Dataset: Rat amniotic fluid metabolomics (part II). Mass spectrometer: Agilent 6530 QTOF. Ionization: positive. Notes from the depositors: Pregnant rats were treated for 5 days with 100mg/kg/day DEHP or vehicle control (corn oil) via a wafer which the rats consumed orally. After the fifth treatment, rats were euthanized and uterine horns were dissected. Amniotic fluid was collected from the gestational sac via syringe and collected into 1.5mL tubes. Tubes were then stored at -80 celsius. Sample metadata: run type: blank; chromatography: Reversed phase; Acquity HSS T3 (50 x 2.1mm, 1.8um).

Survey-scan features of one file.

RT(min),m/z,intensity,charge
2.23,196.028,3.9e3,-
2.24,367.151,7.9e3,1
2.29,141.959,2.0e4,-
2.30,182.985,5.6e3,-
2.32,172.977,1.1e4,-
2.33,158.003,5.9e3,-
2.33,279.101,4.6e3,1
2.39,172.942,9.4e3,-
2.46,148.041,3.6e3,-
2.47,369.078,5.6e3,-
2.47,204.005,5.0e3,1
2.47,311.090,4.5e3,1
2.47,103.023,1.0e4,1
2.47,250.003,9.0e3,-
2.47,210.014,4.6e3,-
2.47,556.148,3.7e3,1
2.48,534.165,1.1e4,1
2.51,233.584,3.7e3,-
2.60,293.098,1.5e4,-
2.60,132.102,6.6e3,1
2.60,262.083,5.5e3,-
2.61,240.102,1.2e4,-
2.63,100.076,7.2e3,-
2.63,305.087,9.1e3,1
2.63,350.673,6.2e3,1
2.64,361.663,3.9e3,2
2.72,233.619,2.8e4,2
2.73,290.169,8.7e3,-
2.77,290.171,1.1e4,3
2.77,168.063,6.9e3,-
2.77,290.505,5.2e3,3
2.78,157.083,9.5e3,-
2.78,311.124,1.1e4,1
2.80,125.071,3.8e3,-
2.81,169.096,6.7e3,-
2.83,199.107,4.3e3,1
2.84,266.637,3.7e3,2
2.85,337.105,5.5e3,1
2.87,300.672,6.6e3,2
2.90,189.123,4.5e3,-
